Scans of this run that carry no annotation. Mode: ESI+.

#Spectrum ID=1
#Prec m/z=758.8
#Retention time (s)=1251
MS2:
280.8[233]
296.6[118]
298.4[1000]
312.5[240]
354.6[140]
358.3[160]
414.7[115]
428.7[592]
502.6[865]
503.7[187]
$$$$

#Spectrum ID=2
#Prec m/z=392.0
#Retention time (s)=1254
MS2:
112.6[38]
148.9[886]
150.0[35]
162.9[42]
166.6[380]
180.7[66]
258.9[41]
260.3[418]
278.6[1000]
279.7[24]
$$$$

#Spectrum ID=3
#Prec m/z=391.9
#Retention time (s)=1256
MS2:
112.4[36]
148.8[770]
149.9[29]
165.9[30]
166.6[384]
259.0[36]
260.3[373]
278.0[24]
278.6[1000]
279.8[33]
$$$$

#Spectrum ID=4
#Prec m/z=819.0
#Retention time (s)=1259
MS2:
541.4[414]
590.9[389]
624.0[302]
635.6[696]
637.7[262]
742.6[265]
744.8[476]
785.8[270]
809.3[442]
818.8[1000]
$$$$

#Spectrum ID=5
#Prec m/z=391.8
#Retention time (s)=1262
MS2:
112.6[54]
148.8[850]
149.9[20]
166.6[401]
180.6[45]
258.8[33]
260.3[448]
278.6[1000]
279.8[23]
$$$$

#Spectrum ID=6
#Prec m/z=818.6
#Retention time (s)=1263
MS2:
428.7[457]
444.1[558]
449.1[639]
457.9[601]
564.8[909]
577.7[1000]
706.6[613]
757.3[973]
798.8[688]
801.7[781]
$$$$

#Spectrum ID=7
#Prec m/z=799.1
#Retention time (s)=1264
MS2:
351.9[313]
576.0[231]
643.9[95]
653.2[112]
740.0[181]
762.8[236]
767.1[71]
781.0[179]
797.6[392]
799.4[1000]
$$$$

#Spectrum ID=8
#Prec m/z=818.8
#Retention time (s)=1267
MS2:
344.3[417]
441.0[411]
501.4[924]
544.9[893]
681.2[908]
738.5[778]
739.8[1000]
765.3[563]
772.1[598]
818.6[399]
$$$$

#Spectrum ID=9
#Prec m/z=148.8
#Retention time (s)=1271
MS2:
72.7[45]
102.8[40]
116.5[1000]
120.3[26]
130.8[75]
133.5[126]
134.4[193]
148.8[382]
$$$$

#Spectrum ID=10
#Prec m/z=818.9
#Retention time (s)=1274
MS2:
428.3[882]
522.2[263]
670.1[237]
760.3[216]
763.8[270]
787.3[256]
801.7[374]
805.9[419]
812.3[468]
818.9[1000]
$$$$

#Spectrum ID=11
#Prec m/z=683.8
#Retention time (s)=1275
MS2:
284.6[69]
340.8[25]
354.8[149]
357.6[57]
358.4[352]
372.5[81]
428.7[1000]
460.2[84]
684.0[27]
$$$$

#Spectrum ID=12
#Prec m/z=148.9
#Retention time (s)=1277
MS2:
72.6[26]
116.5[1000]
130.6[38]
132.9[29]
134.4[242]
148.7[303]
$$$$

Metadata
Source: Pseudomonas aeruginosa
MS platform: LCQ Advantage
Study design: Pseudomonas aeruginosa PA14 was grown with or without the bile acid taurolithocholic acid (TLCA) to see how it alters specialized metabolism. Extracts were separated into fractions A-G and analysed by tandem MS, with media-only and media plus TLCA controls.
Strain: PA14
Treatment: untreated
Project: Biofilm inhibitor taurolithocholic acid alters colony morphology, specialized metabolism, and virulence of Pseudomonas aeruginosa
